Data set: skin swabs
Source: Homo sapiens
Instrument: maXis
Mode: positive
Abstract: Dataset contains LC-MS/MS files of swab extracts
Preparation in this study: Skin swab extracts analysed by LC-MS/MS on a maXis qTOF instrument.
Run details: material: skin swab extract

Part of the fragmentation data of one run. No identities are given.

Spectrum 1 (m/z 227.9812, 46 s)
BEGIN PEAKS
116.067	942;
130.105	371;
141.958	303;
154.988	343;
159.969	611;
180.111	343;
182.144	343;
186.948	577;
204.968	999
END PEAKS

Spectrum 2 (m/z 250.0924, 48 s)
BEGIN PEAKS
136.059	147;
137.043	107;
137.064	106;
141.065	999;
142.072	121;
206.133	209;
233.119	147;
234.099	155;
250.095	938
END PEAKS

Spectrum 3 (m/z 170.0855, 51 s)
BEGIN PEAKS
112.085	111;
116.070	107;
124.036	123;
129.978	85;
131.099	105;
141.067	249;
165.031	95;
165.054	999;
166.056	197
END PEAKS

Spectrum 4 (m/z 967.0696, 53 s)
BEGIN PEAKS
206.116	49;
252.147	53;
255.093	135;
262.879	49;
301.058	46;
339.161	113;
565.951	51;
673.130	41;
711.197	40;
789.985	77;
922.013	999;
923.023	278
END PEAKS

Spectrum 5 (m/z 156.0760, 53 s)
BEGIN PEAKS
156.076	999;
156.365	44
END PEAKS

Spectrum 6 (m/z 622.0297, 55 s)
BEGIN PEAKS
228.907	79;
229.919	51;
247.933	45;
268.937	52;
290.899	47;
331.946	53;
339.158	67;
373.959	69;
393.176	51;
393.960	132;
520.009	43;
541.012	72;
558.010	48;
622.025	999
END PEAKS

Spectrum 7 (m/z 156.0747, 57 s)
BEGIN PEAKS
138.998	100;
156.078	999
END PEAKS

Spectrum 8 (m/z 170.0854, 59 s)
BEGIN PEAKS
105.033	71;
135.044	76;
158.089	41;
165.053	999;
166.056	127
END PEAKS

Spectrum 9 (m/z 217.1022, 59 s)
BEGIN PEAKS
142.937	85;
186.928	81;
217.103	999
END PEAKS

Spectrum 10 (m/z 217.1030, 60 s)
BEGIN PEAKS
128.071	186;
176.952	64;
194.940	73;
217.104	999
END PEAKS

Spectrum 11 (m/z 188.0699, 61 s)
BEGIN PEAKS
101.062	219;
141.955	136;
144.079	299;
146.058	460;
147.061	144;
188.068	999
END PEAKS

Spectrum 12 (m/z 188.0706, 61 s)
BEGIN PEAKS
110.102	133;
118.067	211;
143.115	163;
144.078	150;
146.058	253;
147.055	125;
170.009	106;
170.058	72;
188.068	999
END PEAKS

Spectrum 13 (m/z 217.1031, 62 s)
BEGIN PEAKS
127.001	21;
217.102	999
END PEAKS

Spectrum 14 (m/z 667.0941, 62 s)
BEGIN PEAKS
278.939	71;
339.164	278;
341.174	65;
371.973	93;
383.130	78;
397.486	113;
415.973	70;
477.986	66;
539.996	86;
558.851	124;
566.687	89;
571.057	75;
622.032	999;
623.023	159
END PEAKS

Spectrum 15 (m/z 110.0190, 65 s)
BEGIN PEAKS
87.004	312;
98.511	999;
98.586	95;
99.528	336
END PEAKS

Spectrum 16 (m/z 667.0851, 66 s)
BEGIN PEAKS
197.099	95;
207.052	76;
243.944	79;
246.914	81;
292.920	91;
370.029	81;
393.985	90;
444.820	68;
457.994	105;
475.999	68;
538.076	75;
540.004	85;
622.034	999;
623.036	113
END PEAKS

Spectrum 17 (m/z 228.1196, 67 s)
BEGIN PEAKS
116.070	350;
177.000	256;
183.112	717;
186.959	399;
211.108	367;
211.140	233;
228.117	999
END PEAKS

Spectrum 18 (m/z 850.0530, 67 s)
BEGIN PEAKS
175.111	253;
228.118	394;
237.944	223;
248.921	385;
295.107	256;
449.019	223;
550.255	223;
675.964	244;
711.601	244;
729.138	223;
808.003	999;
808.987	253;
809.024	759;
850.047	788
END PEAKS

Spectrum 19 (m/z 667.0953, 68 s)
BEGIN PEAKS
170.027	130;
255.097	141;
268.985	89;
331.952	130;
339.161	120;
340.144	93;
369.183	180;
418.040	96;
434.952	149;
522.074	99;
559.005	103;
573.085	109;
622.030	999;
623.027	101
END PEAKS

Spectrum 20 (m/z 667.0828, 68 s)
BEGIN PEAKS
188.976	76;
286.868	89;
339.160	109;
373.984	82;
419.009	79;
473.057	78;
475.987	105;
540.002	100;
551.068	98;
577.006	76;
594.983	78;
622.025	999;
623.030	82;
624.073	88
END PEAKS

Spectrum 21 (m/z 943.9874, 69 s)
BEGIN PEAKS
188.064	155;
275.041	183;
333.027	228;
339.156	316;
371.993	99;
393.977	177;
475.193	234;
546.966	130;
598.062	102;
728.105	172;
827.083	110;
854.485	110;
939.265	115;
943.995	999
END PEAKS

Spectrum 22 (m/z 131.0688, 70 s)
BEGIN PEAKS
86.097	381;
113.969	172;
131.068	999
END PEAKS

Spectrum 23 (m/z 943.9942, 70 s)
BEGIN PEAKS
175.113	180;
176.136	55;
298.958	171;
405.042	125;
415.068	189;
480.761	159;
536.002	244;
572.908	119;
594.983	119;
753.482	217;
768.185	183;
911.875	107;
944.003	999
END PEAKS

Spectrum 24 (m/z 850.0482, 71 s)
BEGIN PEAKS
236.953	242;
255.099	226;
339.166	173;
371.138	202;
411.936	183;
469.955	205;
668.456	242;
675.973	191;
685.019	231;
707.680	178;
711.834	173;
807.995	999;
809.011	276;
850.047	340
END PEAKS

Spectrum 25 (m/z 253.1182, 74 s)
BEGIN PEAKS
85.100	196;
189.128	132;
207.115	688;
208.114	110;
219.106	215;
229.159	159;
236.114	42;
253.117	999
END PEAKS

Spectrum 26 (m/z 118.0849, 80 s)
BEGIN PEAKS
117.091	230;
118.067	363;
118.086	999;
118.344	37
END PEAKS

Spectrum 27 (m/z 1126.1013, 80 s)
BEGIN PEAKS
175.117	256;
188.068	720;
189.071	88;
205.096	999;
206.100	260;
208.095	183;
339.166	200;
340.169	94;
433.938	88;
694.602	110;
735.235	101;
876.687	115;
922.012	528;
989.106	144
END PEAKS

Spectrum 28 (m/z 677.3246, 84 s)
BEGIN PEAKS
175.114	369;
176.870	41;
197.100	88;
252.003	89;
339.165	999;
339.224	54;
340.166	114;
342.142	77;
366.036	52;
366.899	84;
487.730	44;
613.168	80;
668.217	54
END PEAKS

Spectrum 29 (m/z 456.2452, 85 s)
BEGIN PEAKS
118.087	602;
119.095	163;
156.076	151;
175.118	999;
212.115	163;
227.018	179;
228.090	216;
229.151	116;
249.059	121;
339.128	123;
339.170	379;
340.166	181;
380.142	146;
402.083	132
END PEAKS

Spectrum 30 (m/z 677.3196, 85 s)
BEGIN PEAKS
164.994	67;
175.116	239;
176.102	63;
177.121	84;
222.116	110;
228.114	121;
251.100	62;
289.005	66;
339.163	999;
340.170	396;
347.061	76;
475.102	68;
546.166	84;
650.215	82
END PEAKS

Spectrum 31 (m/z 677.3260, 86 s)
BEGIN PEAKS
175.117	857;
176.114	154;
339.100	157;
339.163	999;
340.171	518;
341.166	86;
354.981	77;
361.138	97;
416.129	113;
443.211	83;
474.101	102;
475.073	75;
502.024	95;
641.087	86
END PEAKS

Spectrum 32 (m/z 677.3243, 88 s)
BEGIN PEAKS
175.114	248;
205.088	74;
296.913	44;
329.057	63;
331.019	79;
339.164	999;
339.215	118;
340.165	347;
341.163	61;
353.103	74;
409.350	71;
465.882	67;
568.129	60;
588.396	136
END PEAKS

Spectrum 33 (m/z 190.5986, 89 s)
BEGIN PEAKS
105.976	128;
110.011	98;
129.114	121;
132.015	59;
146.065	68;
165.053	999;
172.040	118;
175.118	798
END PEAKS

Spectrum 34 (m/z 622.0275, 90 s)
BEGIN PEAKS
125.992	58;
175.123	63;
250.907	56;
269.933	55;
331.948	114;
361.141	69;
415.978	59;
455.981	47;
461.066	46;
477.985	58;
539.994	62;
545.610	51;
558.012	99;
622.024	999
END PEAKS

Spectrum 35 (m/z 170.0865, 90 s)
BEGIN PEAKS
79.050	66;
112.088	118;
158.094	118;
165.052	999;
166.054	110;
167.054	145;
167.932	84
END PEAKS

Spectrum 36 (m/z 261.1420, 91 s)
BEGIN PEAKS
84.040	150;
86.095	292;
86.122	153;
113.059	104;
130.048	158;
132.103	999;
173.131	119;
189.130	127;
198.109	447;
199.132	134;
217.071	203;
241.996	120;
244.120	171;
246.994	108
END PEAKS

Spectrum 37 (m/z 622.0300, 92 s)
BEGIN PEAKS
238.009	45;
247.963	55;
274.934	63;
285.946	47;
289.938	45;
309.019	43;
331.954	44;
390.974	45;
393.978	78;
396.140	46;
475.996	62;
540.000	120;
558.022	90;
622.025	999
END PEAKS

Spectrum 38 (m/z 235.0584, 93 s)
BEGIN PEAKS
119.084	999;
216.116	619;
217.855	468
END PEAKS

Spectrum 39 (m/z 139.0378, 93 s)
BEGIN PEAKS
77.037	21;
95.048	152;
96.050	13;
121.027	148;
139.037	999
END PEAKS

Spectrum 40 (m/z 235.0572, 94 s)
BEGIN PEAKS
153.933	241;
176.987	172;
191.037	164;
235.058	999
END PEAKS

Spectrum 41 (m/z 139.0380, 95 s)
BEGIN PEAKS
95.047	133;
96.057	9;
108.016	8;
121.027	129;
121.050	11;
136.072	9;
139.037	999
END PEAKS

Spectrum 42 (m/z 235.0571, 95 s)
BEGIN PEAKS
170.114	797;
188.127	999;
198.990	761;
213.013	714
END PEAKS

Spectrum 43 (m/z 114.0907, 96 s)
BEGIN PEAKS
112.078	111;
114.089	999
END PEAKS

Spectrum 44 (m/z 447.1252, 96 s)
BEGIN PEAKS
217.092	188;
235.055	999;
236.058	196;
302.046	172;
305.882	78;
315.123	220;
366.928	183;
436.123	228
END PEAKS

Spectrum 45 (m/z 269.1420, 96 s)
BEGIN PEAKS
112.083	75;
114.051	94;
126.095	92;
139.037	75;
139.061	94;
158.072	103;
183.110	78;
187.116	999;
188.108	79;
209.093	79;
211.005	89;
229.115	102;
246.026	82;
269.144	93
END PEAKS

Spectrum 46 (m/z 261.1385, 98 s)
BEGIN PEAKS
86.097	128;
132.099	448;
198.104	105;
209.150	111;
218.146	146;
243.997	115;
244.120	116;
244.980	95;
261.135	999
END PEAKS

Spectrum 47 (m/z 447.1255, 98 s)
BEGIN PEAKS
186.116	106;
212.982	115;
228.121	97;
233.082	101;
235.055	999;
236.064	320;
237.064	94;
239.104	122;
253.996	116;
284.876	137;
314.162	101;
369.711	116;
386.651	148;
403.062	88
END PEAKS

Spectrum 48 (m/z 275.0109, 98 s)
BEGIN PEAKS
139.034	328;
158.099	298;
189.990	211;
194.987	216;
206.140	211;
208.000	415;
217.094	498;
228.973	319;
233.986	767;
235.050	216;
251.989	999;
259.108	253;
273.084	361;
273.220	240
END PEAKS

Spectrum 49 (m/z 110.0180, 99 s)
BEGIN PEAKS
87.003	203;
89.200	46;
89.505	231;
90.525	239;
98.512	999
END PEAKS

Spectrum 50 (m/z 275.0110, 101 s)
BEGIN PEAKS
139.036	446;
145.065	207;
159.112	215;
166.980	236;
183.180	190;
186.988	182;
189.990	336;
217.098	374;
241.072	169;
243.015	192;
251.991	999;
253.993	207;
270.038	179;
275.010	269
END PEAKS

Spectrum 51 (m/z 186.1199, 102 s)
BEGIN PEAKS
143.102	237;
143.119	354;
143.958	66;
144.121	254;
163.939	163;
181.124	168;
181.949	171;
186.117	999
END PEAKS

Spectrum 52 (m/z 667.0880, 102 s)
BEGIN PEAKS
246.977	71;
248.914	70;
288.932	162;
292.935	65;
393.985	87;
405.496	84;
455.983	78;
510.842	73;
558.025	110;
602.070	63;
621.668	71;
622.027	999;
622.994	64;
623.034	93
END PEAKS

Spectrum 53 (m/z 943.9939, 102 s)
BEGIN PEAKS
282.162	188;
297.008	148;
397.046	132;
423.170	150;
611.000	111;
691.742	161;
732.791	118;
743.027	139;
811.986	89;
826.858	195;
844.240	139;
895.905	79;
922.040	84;
943.989	999
END PEAKS

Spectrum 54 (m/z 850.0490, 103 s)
BEGIN PEAKS
209.104	88;
225.929	86;
243.082	85;
518.964	88;
534.842	86;
537.115	85;
541.517	89;
630.253	90;
674.847	105;
695.991	157;
751.709	89;
807.997	999;
809.012	131;
827.268	128
END PEAKS

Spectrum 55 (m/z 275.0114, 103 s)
BEGIN PEAKS
83.082	359;
95.049	320;
130.068	246;
139.036	376;
169.108	234;
184.985	251;
188.076	316;
189.989	281;
213.142	359;
217.091	675;
233.979	234;
250.993	242;
251.993	999;
259.108	597
END PEAKS

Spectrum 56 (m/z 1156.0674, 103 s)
BEGIN PEAKS
158.024	127;
208.099	141;
228.117	97;
231.165	240;
235.058	999;
236.020	107;
236.057	378;
430.794	96;
869.738	124;
943.999	750;
945.003	203;
945.052	91;
1032.095	88;
1152.655	115
END PEAKS

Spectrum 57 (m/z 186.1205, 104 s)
BEGIN PEAKS
97.968	113;
121.023	55;
131.004	130;
143.117	999;
144.117	109;
155.971	110;
163.002	93;
163.941	109;
179.993	55;
186.118	468
END PEAKS

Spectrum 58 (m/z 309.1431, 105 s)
BEGIN PEAKS
101.055	124;
168.869	137;
171.086	164;
173.105	435;
174.106	133;
184.059	190;
202.081	124;
217.097	999;
218.093	104;
218.157	99;
219.106	190;
262.998	142;
284.200	126;
291.210	119
END PEAKS

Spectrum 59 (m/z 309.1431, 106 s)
BEGIN PEAKS
130.076	83;
144.078	97;
147.093	88;
173.103	233;
177.929	87;
210.122	90;
217.092	999;
266.153	115;
280.151	94;
286.028	95;
290.277	115;
291.177	105;
292.176	140;
292.205	87
END PEAKS

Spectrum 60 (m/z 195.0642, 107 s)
BEGIN PEAKS
172.974	156;
195.064	999
END PEAKS

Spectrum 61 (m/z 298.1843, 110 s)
BEGIN PEAKS
119.068	229;
164.097	270;
206.200	190;
207.057	158;
217.089	179;
225.096	190;
239.234	161;
240.212	158;
241.733	141;
251.127	217;
253.128	999;
257.246	399;
275.257	149;
296.136	129
END PEAKS

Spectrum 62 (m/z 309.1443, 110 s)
BEGIN PEAKS
143.077	148;
149.018	139;
158.069	151;
173.101	528;
182.080	133;
199.101	155;
204.127	119;
217.096	999;
218.107	211;
219.104	159;
229.118	136;
241.306	130;
267.974	131;
295.183	120
END PEAKS

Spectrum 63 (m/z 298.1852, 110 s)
BEGIN PEAKS
95.083	450;
115.087	234;
133.084	318;
153.123	191;
178.048	213;
221.089	234;
235.118	620;
239.095	231;
239.238	278;
253.131	999;
257.252	231;
258.075	339;
258.263	210;
298.183	731
END PEAKS

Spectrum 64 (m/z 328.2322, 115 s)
BEGIN PEAKS
112.091	93;
133.082	169;
157.122	73;
186.116	76;
211.135	110;
213.120	46;
247.117	70;
251.100	46;
283.175	611;
284.173	119;
285.274	70;
288.196	67;
310.200	124;
328.231	999
END PEAKS

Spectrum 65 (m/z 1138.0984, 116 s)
BEGIN PEAKS
144.077	111;
217.095	999;
218.101	116;
677.973	41;
789.997	44;
922.010	357;
923.002	48;
923.041	52
END PEAKS

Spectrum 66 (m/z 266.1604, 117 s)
BEGIN PEAKS
120.080	481;
206.131	230;
219.154	138;
233.091	31;
238.169	338;
266.158	999
END PEAKS

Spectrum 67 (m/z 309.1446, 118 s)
BEGIN PEAKS
158.083	43;
171.091	45;
173.104	167;
217.095	999;
218.101	126;
266.156	50;
307.161	42
END PEAKS

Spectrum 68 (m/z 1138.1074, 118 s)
BEGIN PEAKS
144.078	65;
217.098	999;
218.099	107;
922.013	391;
922.997	101;
923.045	170
END PEAKS

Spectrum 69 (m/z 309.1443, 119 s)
BEGIN PEAKS
116.072	70;
144.077	89;
145.073	117;
158.081	44;
173.106	506;
174.109	59;
184.062	44;
204.125	53;
217.097	999;
218.099	214;
280.139	64;
307.159	41
END PEAKS

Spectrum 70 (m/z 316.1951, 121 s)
BEGIN PEAKS
87.044	384;
131.067	366;
175.096	317;
176.095	372;
177.110	145;
186.116	152;
199.177	317;
222.140	149;
228.186	158;
263.148	999;
263.192	230;
264.154	274;
297.096	152;
297.152	256
END PEAKS

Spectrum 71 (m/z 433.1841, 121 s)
BEGIN PEAKS
102.047	130;
144.078	204;
145.080	104;
174.101	110;
210.926	121;
214.117	112;
217.096	999;
217.136	108;
218.139	152;
219.096	126;
224.032	106;
228.120	336;
328.147	105;
342.130	106
END PEAKS

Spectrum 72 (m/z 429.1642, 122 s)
BEGIN PEAKS
144.080	306;
217.094	999;
236.061	43;
278.109	41;
300.163	87;
313.705	72;
382.248	52
END PEAKS

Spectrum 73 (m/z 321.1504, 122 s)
BEGIN PEAKS
121.027	177;
185.100	77;
186.107	93;
203.079	103;
208.087	104;
229.098	693;
230.094	70;
257.156	158;
275.152	80;
284.101	87;
303.135	517;
318.029	71;
319.137	233;
321.152	999
END PEAKS

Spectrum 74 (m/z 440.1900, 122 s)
BEGIN PEAKS
226.101	110;
228.043	42;
228.120	999;
229.121	132
END PEAKS

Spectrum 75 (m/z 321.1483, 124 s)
BEGIN PEAKS
85.099	98;
136.071	181;
144.044	133;
156.083	174;
157.069	117;
188.066	179;
197.104	117;
206.136	102;
229.097	292;
303.140	738;
304.145	123;
313.190	107;
319.134	276;
321.150	999
END PEAKS

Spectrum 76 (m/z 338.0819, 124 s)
BEGIN PEAKS
111.040	212;
121.027	999;
130.987	250;
173.093	217;
175.119	276;
176.985	203;
190.043	229;
219.151	238;
223.132	405;
232.045	749;
257.190	226;
269.028	409;
277.169	259;
287.048	300
END PEAKS

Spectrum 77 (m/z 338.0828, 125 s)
BEGIN PEAKS
81.071	186;
121.026	999;
122.032	262;
131.028	143;
136.073	162;
175.120	181;
176.985	177;
194.994	155;
195.038	145;
232.047	384;
269.031	446;
282.107	148;
287.039	289;
298.016	177
END PEAKS

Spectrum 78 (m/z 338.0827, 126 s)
BEGIN PEAKS
102.052	216;
121.026	574;
139.039	209;
176.980	333;
194.996	170;
201.125	159;
205.132	151;
232.045	999;
254.070	149;
269.033	595;
279.135	154;
287.049	319;
310.059	221;
320.162	142
END PEAKS

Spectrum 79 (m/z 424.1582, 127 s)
BEGIN PEAKS
111.038	81;
139.054	76;
209.101	69;
212.089	999;
213.091	206;
214.129	66;
235.056	644;
257.076	70;
320.115	74;
342.256	65;
345.207	72;
391.455	89;
406.176	64;
413.277	72
END PEAKS

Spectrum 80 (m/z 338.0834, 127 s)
BEGIN PEAKS
89.057	149;
112.091	128;
121.025	436;
130.093	113;
141.112	114;
176.123	153;
187.121	129;
190.104	132;
232.044	999;
233.029	141;
233.054	157;
269.030	389;
271.030	140;
287.040	338
END PEAKS

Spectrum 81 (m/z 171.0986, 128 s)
BEGIN PEAKS
130.994	45;
149.008	31;
171.096	999
END PEAKS

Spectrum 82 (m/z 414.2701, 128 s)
BEGIN PEAKS
132.101	142;
166.056	53;
186.082	57;
200.112	51;
201.146	62;
212.114	57;
220.157	71;
264.172	47;
265.157	52;
281.104	109;
350.181	66;
352.223	55;
372.210	52;
414.268	999
END PEAKS

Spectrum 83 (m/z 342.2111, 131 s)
BEGIN PEAKS
86.056	71;
120.078	83;
133.084	95;
136.075	99;
147.073	84;
212.985	66;
263.143	83;
269.157	108;
279.151	79;
280.177	81;
297.155	999;
298.153	230;
307.180	84;
342.212	831
END PEAKS

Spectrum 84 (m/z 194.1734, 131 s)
BEGIN PEAKS
118.091	972;
135.041	999;
163.071	773;
194.174	959
END PEAKS

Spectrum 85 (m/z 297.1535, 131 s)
BEGIN PEAKS
75.046	256;
89.057	354;
91.059	263;
119.037	335;
133.085	809;
136.075	999;
163.099	204;
173.988	213;
175.095	277;
191.102	216;
205.119	293;
278.137	274;
295.165	908;
297.151	624
END PEAKS

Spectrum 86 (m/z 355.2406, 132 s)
BEGIN PEAKS
127.079	94;
144.074	163;
160.095	452;
182.085	101;
204.125	150;
239.147	81;
292.179	110;
310.183	999;
311.184	127;
324.125	88;
326.212	172;
336.203	158;
338.178	77;
341.171	200
END PEAKS

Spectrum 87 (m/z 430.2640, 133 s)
BEGIN PEAKS
129.102	365;
133.058	380;
197.120	248;
198.113	257;
228.123	554;
246.154	999;
285.093	311;
298.212	491;
302.133	283;
347.116	265;
367.220	274;
395.208	260;
427.669	263;
430.267	537
END PEAKS

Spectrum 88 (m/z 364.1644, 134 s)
BEGIN PEAKS
134.042	199;
135.057	220;
183.148	190;
235.106	186;
284.159	307;
285.172	197;
304.852	199;
305.175	291;
329.182	204;
342.180	174;
345.173	172;
347.164	328;
362.193	243;
364.167	999
END PEAKS

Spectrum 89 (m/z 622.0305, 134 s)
BEGIN PEAKS
227.099	96;
268.985	92;
269.934	124;
289.996	91;
367.188	117;
413.970	152;
455.984	99;
475.976	121;
540.000	127;
551.759	103;
559.016	95;
600.326	112;
616.611	128;
622.023	999
END PEAKS

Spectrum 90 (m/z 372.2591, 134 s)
BEGIN PEAKS
116.069	33;
177.111	56;
178.111	29;
204.122	32;
327.199	704;
328.204	144;
354.212	239;
355.210	51;
372.257	999
END PEAKS

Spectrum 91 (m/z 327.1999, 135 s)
BEGIN PEAKS
89.057	352;
92.083	56;
99.041	58;
117.073	52;
120.081	106;
133.086	538;
134.090	60;
171.080	53;
177.114	255;
178.114	115;
219.076	64;
239.148	121;
283.183	151;
327.199	999
END PEAKS
